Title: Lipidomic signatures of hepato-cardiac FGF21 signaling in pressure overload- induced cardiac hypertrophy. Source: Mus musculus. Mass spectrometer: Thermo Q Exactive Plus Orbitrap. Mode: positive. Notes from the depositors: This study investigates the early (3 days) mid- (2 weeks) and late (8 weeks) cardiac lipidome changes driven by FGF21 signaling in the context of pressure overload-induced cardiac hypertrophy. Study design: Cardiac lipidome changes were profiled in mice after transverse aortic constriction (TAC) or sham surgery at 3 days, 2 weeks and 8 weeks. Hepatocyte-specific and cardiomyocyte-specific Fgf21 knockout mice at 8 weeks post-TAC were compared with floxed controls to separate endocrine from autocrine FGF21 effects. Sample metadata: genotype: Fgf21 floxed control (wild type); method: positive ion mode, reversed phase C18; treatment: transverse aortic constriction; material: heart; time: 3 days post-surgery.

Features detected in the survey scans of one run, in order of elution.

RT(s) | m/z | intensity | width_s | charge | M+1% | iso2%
939 | 1002.847 | 1.5e6 | 8 | 1 | 80 | 69
939 | 832.739 | 1.5e6 | 11 | 1 | 55 | -
939 | 1042.879 | 1.1e6 | 11 | 1 | 76 | -
939 | 806.724 | 5.5e5 | 8 | 1 | 66 | -
939 | 1228.923 | 4.1e5 | 8 | - | - | -
939 | 222.149 | 1.5e5 | 238 | - | - | -
939 | 515.538 | 1.3e5 | 17 | - | - | -
941 | 1022.815 | 1.6e6 | 6 | 1 | 74 | -
941 | 1482.038 | 1.6e6 | 11 | 1 | 80 | 39
941 | 1421.020 | 1.3e6 | 15 | 1 | 91 | -
941 | 1056.894 | 1.0e6 | 8 | 1 | 78 | -
941 | 1403.994 | 8.5e5 | 8 | 1 | 95 | -
941 | 488.357 | 1.3e5 | 11 | - | - | -
943 | 977.810 | 3.3e5 | 17 | - | - | -
943 | 503.320 | 2.2e5 | 274 | - | - | -
943 | 448.326 | 1.9e5 | 27 | - | - | -
943 | 416.300 | 1.7e5 | 43 | - | - | -
943 | 420.259 | 1.4e5 | 211 | - | - | -
946 | 768.708 | 1.4e6 | 9 | 1 | 64 | -
946 | 1024.831 | 1.4e6 | 12 | 1 | 71 | -
946 | 960.800 | 1.2e6 | 10 | - | - | -
946 | 998.789 | 9.3e5 | 12 | 1 | 70 | -
946 | 1007.855 | 7.8e5 | 19 | - | - | -
946 | 934.761 | 7.2e5 | 6 | - | - | -
946 | 1068.894 | 3.9e5 | 17 | - | - | -
946 | 1082.909 | 3.0e5 | 11 | - | - | -
946 | 460.290 | 1.8e5 | 41 | - | - | -
946 | 506.333 | 1.6e5 | 212 | - | - | -
946 | 512.415 | 1.5e5 | 21 | - | - | -
946 | 152.070 | 1.3e5 | 358 | - | - | -
948 | 905.836 | 1.5e6 | 10 | - | - | -
948 | 986.816 | 2.6e5 | 19 | - | - | -
950 | 954.820 | 7.1e5 | 12 | 1 | 85 | -
950 | 358.367 | 2.1e5 | 141 | - | - | -
950 | 227.175 | 1.6e5 | 14 | - | - | -
950 | 452.394 | 1.6e5 | 209 | - | - | -
950 | 330.227 | 1.5e5 | 29 | - | - | -
950 | 436.290 | 1.4e5 | 60 | - | - | -
950 | 472.326 | 1.2e5 | 12 | - | - | -
952 | 186.058 | 1.4e6 | 120 | - | - | -
952 | 651.534 | 1.4e6 | 8 | 1 | 12 | -
952 | 274.273 | 1.0e6 | 81 | - | - | -
952 | 404.264 | 4.1e5 | 218 | - | - | -
952 | 229.227 | 3.6e5 | 52 | - | - | -
952 | 290.268 | 3.5e5 | 82 | - | - | -
952 | 376.233 | 3.2e5 | 202 | - | - | -
952 | 302.305 | 2.8e5 | 80 | - | - | -
952 | 158.154 | 2.6e5 | 232 | - | - | -
952 | 300.144 | 2.2e5 | 50 | - | - | -
952 | 153.091 | 1.9e5 | 208 | - | - | -
952 | 195.122 | 1.9e5 | 60 | - | - | -
952 | 478.301 | 1.7e5 | 102 | - | - | -
952 | 212.212 | 1.5e5 | 29 | - | - | -
954 | 1423.035 | 1.7e6 | 10 | 1 | 88 | 34
954 | 1406.008 | 1.4e6 | 8 | 1 | 70 | 42
954 | 1006.851 | 1.3e6 | 23 | - | - | -
954 | 901.726 | 1.0e6 | 14 | - | - | -
954 | 1449.050 | 9.9e5 | 10 | 1 | 82 | 44
954 | 1020.860 | 6.9e5 | 25 | 1 | 66 | -
954 | 1019.851 | 5.3e5 | 31 | - | - | -
954 | 1433.026 | 5.3e5 | 10 | 1 | 45 | -
954 | 1428.993 | 2.7e5 | 12 | - | - | -
954 | 386.253 | 2.3e5 | 218 | - | - | -
954 | 394.352 | 2.0e5 | 23 | - | - | -
954 | 813.684 | 1.8e5 | 17 | - | - | -
954 | 458.311 | 1.5e5 | 206 | - | - | -
956 | 1044.894 | 1.4e6 | 8 | 1 | 75 | -
956 | 953.755 | 1.3e6 | 8 | 1 | 76 | -
956 | 1058.910 | 1.2e6 | 14 | 1 | 74 | -
956 | 808.739 | 1.0e6 | 8 | 1 | 49 | -
956 | 989.827 | 6.9e5 | 8 | - | - | -
956 | 782.723 | 6.8e5 | 10 | - | - | -
956 | 979.771 | 5.2e5 | 12 | 1 | 52 | -
956 | 360.238 | 3.1e5 | 221 | - | - | -
956 | 1084.866 | 2.1e5 | 10 | - | - | -
956 | 534.363 | 1.1e5 | 52 | - | - | -
960 | 1026.848 | 1.7e6 | 10 | 1 | 72 | -
960 | 994.850 | 1.2e6 | 10 | 1 | 57 | -
960 | 1008.868 | 9.7e5 | 8 | 1 | 65 | -
960 | 956.775 | 9.4e5 | 19 | - | - | -
960 | 929.731 | 6.0e5 | 10 | 1 | 67 | -
960 | 1022.873 | 5.2e5 | 10 | - | - | -
960 | 1000.803 | 4.5e5 | 21 | 1 | 61 | -
960 | 406.279 | 3.7e5 | 37 | - | - | -
960 | 444.296 | 2.2e5 | 183 | - | - | -
960 | 474.306 | 1.8e5 | 206 | - | - | -
960 | 1070.910 | 1.7e5 | 12 | 1 | 78 | -
960 | 492.317 | 1.4e5 | 200 | - | - | -
960 | 502.373 | 1.4e5 | 83 | - | - | -
960 | 502.336 | 1.4e5 | 50 | - | - | -
960 | 518.332 | 1.3e5 | 8 | - | - | -
960 | 290.159 | 1.1e5 | 27 | - | - | -
962 | 962.816 | 1.6e6 | 8 | - | - | -
962 | 1046.910 | 1.2e6 | 16 | 1 | 72 | -
962 | 936.777 | 9.2e5 | 6 | 1 | 59 | -
962 | 1061.929 | 6.8e5 | 16 | - | - | -
962 | 982.791 | 4.1e5 | 14 | - | - | -
962 | 1052.862 | 1.8e5 | 23 | - | - | -
962 | 168.102 | 1.3e5 | 27 | - | - | -
964 | 894.842 | 7.0e5 | 10 | - | - | -
